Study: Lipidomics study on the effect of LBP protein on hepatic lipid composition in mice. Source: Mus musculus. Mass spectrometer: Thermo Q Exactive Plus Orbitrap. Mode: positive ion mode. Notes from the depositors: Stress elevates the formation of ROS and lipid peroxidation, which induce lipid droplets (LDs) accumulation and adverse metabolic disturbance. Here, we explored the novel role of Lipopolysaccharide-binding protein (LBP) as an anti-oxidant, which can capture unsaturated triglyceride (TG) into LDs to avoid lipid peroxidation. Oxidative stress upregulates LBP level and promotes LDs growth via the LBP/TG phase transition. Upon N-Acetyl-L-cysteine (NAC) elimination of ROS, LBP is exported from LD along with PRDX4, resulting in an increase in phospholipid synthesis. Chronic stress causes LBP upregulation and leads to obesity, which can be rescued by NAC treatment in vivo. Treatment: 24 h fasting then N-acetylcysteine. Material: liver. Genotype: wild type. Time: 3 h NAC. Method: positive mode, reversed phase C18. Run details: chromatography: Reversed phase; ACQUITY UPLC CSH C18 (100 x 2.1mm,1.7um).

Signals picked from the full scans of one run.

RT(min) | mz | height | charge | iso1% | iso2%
17.31 | 809.6799 | 1.8e6 | 1 | 69 | -
17.31 | 407.3665 | 1.8e6 | - | - | -
17.31 | 893.7910 | 1.7e6 | 1 | 67 | -
17.31 | 363.2673 | 1.6e6 | - | - | -
17.31 | 561.5234 | 1.5e6 | - | - | -
17.31 | 794.7968 | 1.5e6 | - | - | -
17.31 | 970.8738 | 1.2e6 | 1 | 83 | -
17.31 | 783.5720 | 1.1e6 | 1 | 59 | -
17.31 | 408.3688 | 8.8e5 | - | - | -
17.31 | 917.9095 | 8.8e5 | - | - | -
17.31 | 946.7834 | 8.6e5 | - | - | -
17.31 | 663.6062 | 7.6e5 | - | - | -
17.31 | 793.5566 | 6.7e5 | - | - | -
17.33 | 964.8660 | 8.8e6 | 1 | 79 | -
17.33 | 1468.0064 | 2.6e6 | - | - | -
17.33 | 990.8827 | 2.5e6 | 1 | 82 | -
17.33 | 1108.9620 | 1.6e6 | 1 | 92 | -
17.33 | 1016.8982 | 9.9e5 | - | - | -
17.33 | 535.4288 | 6.5e5 | - | - | -
17.33 | 1452.9940 | 6.4e5 | - | - | -
17.35 | 1129.0103 | 9.2e6 | 1 | 74 | 42
17.35 | 313.2729 | 1.8e6 | - | - | -
17.35 | 1470.0208 | 1.7e6 | - | - | -
17.35 | 1057.9873 | 8.9e5 | - | - | -
17.35 | 1107.9459 | 7.5e5 | - | - | -
17.35 | 1498.0512 | 7.0e5 | - | - | -
17.37 | 1102.9954 | 5.2e6 | 1 | 75 | 33
17.37 | 1155.0260 | 3.7e6 | 1 | 82 | 66
17.37 | 1016.9570 | 3.4e6 | 1 | 74 | 21
17.37 | 1028.9529 | 2.9e6 | 1 | 82 | -
17.37 | 1002.9429 | 2.6e6 | 1 | 64 | -
17.37 | 937.8169 | 2.3e6 | - | - | -
17.37 | 1042.9729 | 1.6e6 | 1 | 79 | -
17.37 | 1024.9608 | 1.1e6 | 1 | 62 | -
17.37 | 233.2122 | 1.1e6 | - | - | -
17.37 | 963.8324 | 1.0e6 | - | - | -
17.37 | 923.8399 | 9.4e5 | - | - | -
17.37 | 924.8444 | 9.3e5 | - | - | -
17.37 | 1213.1000 | 7.4e5 | - | - | -
17.37 | 1069.9902 | 6.5e5 | - | - | -
17.39 | 990.9406 | 1.2e7 | 1 | 80 | 24
17.39 | 976.9259 | 1.0e7 | 1 | 63 | 23
17.39 | 964.9222 | 8.8e6 | 1 | 63 | -
17.39 | 950.9073 | 7.3e6 | 1 | 58 | 20
17.39 | 605.5501 | 7.0e6 | 1 | 40 | -
17.39 | 791.6689 | 6.1e6 | 1 | 53 | 19
17.39 | 1047.9096 | 5.7e6 | 1 | 72 | 36
17.39 | 911.8010 | 5.2e6 | - | - | -
17.39 | 607.5656 | 5.0e6 | 1 | 43 | -
17.39 | 226.7081 | 3.6e6 | - | - | -
17.39 | 351.3037 | 3.3e6 | - | - | -
17.39 | 226.9589 | 2.5e6 | - | - | -
17.39 | 1010.9068 | 2.2e6 | 1 | 87 | -
17.39 | 220.2040 | 2.0e6 | - | - | -
17.39 | 897.8249 | 1.9e6 | 1 | 55 | -
17.39 | 226.7153 | 1.8e6 | - | - | -
17.39 | 919.8026 | 1.6e6 | 1 | 34 | -
17.39 | 1054.9727 | 1.4e6 | 1 | 80 | -
17.39 | 998.9463 | 1.3e6 | 1 | 75 | -
17.39 | 220.2106 | 1.1e6 | - | - | -
17.39 | 226.9659 | 1.1e6 | - | - | -
17.39 | 1449.9762 | 7.8e5 | - | - | -
17.39 | 641.5859 | 6.3e5 | - | - | -
17.41 | 885.7846 | 4.8e6 | 1 | 64 | 13
17.41 | 850.8221 | 4.2e6 | 1 | 64 | -
17.41 | 1058.9985 | 2.7e6 | 1 | 80 | -
17.41 | 1363.2355 | 2.2e6 | 1 | 101 | -
17.41 | 824.8064 | 2.0e6 | 1 | 59 | -
17.41 | 1182.0413 | 1.0e6 | - | - | -
17.41 | 1087.9034 | 7.9e5 | 1 | 89 | -
17.41 | 1366.2488 | 7.8e5 | - | - | -
17.41 | 551.5388 | 7.5e5 | - | - | -
17.43 | 806.7947 | 8.6e6 | 1 | 58 | -
17.43 | 808.8090 | 7.6e6 | 1 | 42 | -
17.43 | 966.8820 | 7.2e6 | 1 | 65 | -
17.43 | 791.7838 | 4.0e6 | - | - | -
17.43 | 533.5282 | 1.5e6 | - | - | -
17.45 | 1080.9310 | 6.2e6 | 1 | 81 | -
17.45 | 945.8189 | 1.2e6 | - | - | -
17.45 | 1165.0351 | 1.0e6 | - | - | -
17.45 | 391.2834 | 8.6e5 | - | - | -
17.45 | 855.7383 | 8.4e5 | 1 | 67 | -
17.47 | 832.8095 | 2.6e6 | 1 | 67 | -
17.47 | 858.8266 | 1.0e6 | - | - | -
17.49 | 920.8583 | 9.5e6 | 1 | 65 | 24
17.49 | 873.8254 | 2.6e6 | 1 | 53 | -
17.49 | 1347.2414 | 1.9e6 | 1 | 99 | 55
17.49 | 1063.9026 | 1.1e6 | - | - | -
17.49 | 928.8710 | 9.8e5 | 1 | 93 | -
17.49 | 954.8857 | 9.4e5 | - | - | -
17.49 | 1181.0377 | 8.8e5 | - | - | -
17.49 | 643.6026 | 8.0e5 | - | - | -
17.49 | 921.8208 | 6.5e5 | - | - | -
17.51 | 563.5386 | 8.6e6 | 1 | 40 | -
17.51 | 847.8097 | 8.5e6 | 1 | 57 | 18
17.51 | 948.9322 | 6.4e6 | 1 | 84 | -
17.51 | 869.7920 | 5.3e6 | 1 | 61 | -
17.51 | 894.8383 | 3.9e6 | 1 | 62 | -
17.51 | 972.8911 | 3.0e6 | 1 | 58 | -
17.51 | 617.5864 | 2.6e6 | 1 | 41 | -
17.51 | 974.9498 | 2.5e6 | 1 | 75 | -
17.51 | 895.8060 | 2.1e6 | 1 | 59 | -
17.51 | 619.6017 | 1.9e6 | 1 | 36 | -
17.51 | 589.5551 | 1.9e6 | - | - | -
17.51 | 1127.9758 | 1.6e6 | - | - | -
17.51 | 899.8404 | 1.0e6 | 1 | 77 | -
17.51 | 1000.9663 | 1.0e6 | - | - | -
17.51 | 1312.2030 | 8.8e5 | 1 | 105 | 61
17.51 | 825.6744 | 8.3e5 | 1 | 51 | -
17.51 | 222.7096 | 7.1e5 | - | - | -
17.53 | 1131.0249 | 1.2e7 | 1 | 80 | 39
17.53 | 1105.0099 | 7.5e6 | 1 | 84 | 38
17.53 | 1099.9451 | 6.3e6 | - | - | -
17.53 | 821.7932 | 4.3e6 | 1 | 52 | -
17.53 | 593.5864 | 4.0e6 | 1 | 35 | -
17.53 | 537.5231 | 3.7e6 | 1 | 37 | -
17.53 | 922.9136 | 3.6e6 | 1 | 71 | -
17.53 | 1110.9778 | 3.1e6 | 1 | 79 | -
17.53 | 843.7752 | 2.6e6 | 1 | 61 | -
17.53 | 551.5024 | 2.2e6 | - | - | -
17.53 | 1018.9157 | 1.5e6 | 1 | 65 | -
17.53 | 1093.9522 | 1.1e6 | 1 | 78 | -
17.53 | 1201.1038 | 6.5e5 | 1 | 97 | -
17.55 | 1157.0414 | 5.1e6 | 1 | 79 | 57
17.55 | 992.9006 | 4.9e6 | 1 | 74 | -
17.55 | 884.8415 | 2.8e6 | 1 | 68 | -
17.55 | 1078.9944 | 2.1e6 | 1 | 61 | -
17.55 | 1168.0450 | 1.7e6 | - | - | -
17.55 | 1135.9804 | 1.2e6 | - | - | -
17.55 | 1088.9366 | 1.1e6 | 1 | 90 | -
17.55 | 1215.1182 | 8.9e5 | 1 | 90 | -
17.55 | 1190.1066 | 8.3e5 | - | - | -
17.55 | 878.7147 | 6.4e5 | - | - | -
17.57 | 994.9137 | 3.9e6 | 1 | 69 | -
17.57 | 1065.9205 | 3.5e6 | 1 | 80 | 32
17.57 | 1279.1776 | 1.7e6 | 1 | 81 | 55
17.57 | 1121.0408 | 1.5e6 | 1 | 81 | -
17.57 | 662.5717 | 1.2e6 | - | - | -
17.57 | 846.8260 | 1.0e6 | - | - | -
17.57 | 1056.9893 | 6.6e5 | 1 | 70 | -
17.57 | 1244.1437 | 6.3e5 | 1 | 107 | -
17.59 | 968.8985 | 1.0e7 | 1 | 67 | -
17.59 | 834.8261 | 6.9e6 | 1 | 58 | 14
17.59 | 1012.9244 | 5.0e6 | 1 | 76 | -
17.59 | 1006.9734 | 4.4e6 | 1 | 87 | -
17.59 | 1032.9890 | 3.8e6 | 1 | 64 | -
17.59 | 1183.0369 | 3.1e6 | 1 | 90 | 41
17.59 | 1100.9492 | 2.3e6 | 1 | 35 | -
17.59 | 1113.0212 | 2.0e6 | 1 | 94 | -
17.59 | 1086.9992 | 2.0e6 | 1 | 72 | -
17.59 | 1126.9727 | 1.8e6 | - | - | -
17.59 | 1125.0456 | 1.8e6 | 1 | 71 | -
17.59 | 1044.9896 | 1.6e6 | 1 | 68 | -
17.59 | 1169.0203 | 1.5e6 | 1 | 71 | 38
17.59 | 965.8516 | 1.4e6 | - | - | -
17.59 | 1020.9285 | 1.3e6 | 1 | 71 | -
17.59 | 1018.9728 | 1.3e6 | - | - | -
17.59 | 1076.9402 | 1.2e6 | - | - | -
17.59 | 1075.9428 | 1.1e6 | - | - | -
17.59 | 1071.0046 | 1.0e6 | 1 | 78 | -
17.59 | 1139.0249 | 9.9e5 | 1 | 96 | -
17.59 | 421.3457 | 8.9e5 | - | - | -
17.59 | 991.8663 | 8.4e5 | - | - | -
17.59 | 1451.9879 | 7.8e5 | - | - | -
17.59 | 1411.2134 | 6.8e5 | - | - | -
17.59 | 1031.9741 | 6.6e5 | - | - | -
17.59 | 925.8611 | 6.5e5 | 1 | 52 | -
17.62 | 1098.9415 | 7.8e6 | - | - | -
17.62 | 992.9549 | 2.4e6 | 1 | 73 | -
17.62 | 607.5661 | 1.9e6 | - | - | -
17.62 | 978.9421 | 1.6e6 | - | - | -
17.62 | 924.8724 | 8.3e5 | - | - | -
17.64 | 1098.0192 | 3.2e6 | - | - | -
17.64 | 852.8378 | 2.3e6 | - | - | -
17.64 | 1431.3049 | 7.7e5 | 1 | 101 | -
17.66 | 1089.0139 | 5.3e6 | 1 | 79 | -
17.66 | 1115.0289 | 2.6e6 | 1 | 82 | -
17.66 | 1108.9618 | 1.3e6 | - | - | -
17.66 | 1173.1058 | 8.5e5 | - | - | -
17.68 | 860.8418 | 2.5e6 | 1 | 70 | -
17.68 | 808.8103 | 1.7e6 | 1 | 58 | -
17.68 | 1348.2449 | 1.6e6 | - | - | -
17.68 | 541.4608 | 1.5e6 | 1 | 32 | -
17.68 | 1114.9542 | 8.8e5 | 1 | 83 | -
17.68 | 886.8591 | 6.2e5 | - | - | -
17.70 | 1038.9208 | 1.2e7 | 1 | 80 | 28
17.70 | 970.9141 | 1.0e7 | 1 | 66 | -
17.70 | 1047.9080 | 5.5e6 | 1 | 76 | -
17.70 | 1133.0412 | 5.5e6 | 1 | 75 | -
17.70 | 1159.0546 | 5.0e6 | 1 | 75 | 24
17.70 | 591.5706 | 4.6e6 | - | - | -
17.70 | 1149.0259 | 4.3e6 | 1 | 72 | -
17.70 | 974.9055 | 3.8e6 | 1 | 68 | -
17.70 | 645.6172 | 2.3e6 | 1 | 46 | -
17.70 | 1119.9842 | 2.2e6 | - | - | -
17.70 | 1002.9805 | 2.2e6 | 1 | 76 | -
17.70 | 1167.0467 | 2.1e6 | - | - | -
17.70 | 901.8563 | 1.6e6 | 1 | 56 | -
17.70 | 923.8384 | 1.4e6 | 1 | 49 | -
17.70 | 1028.9950 | 1.2e6 | - | - | -
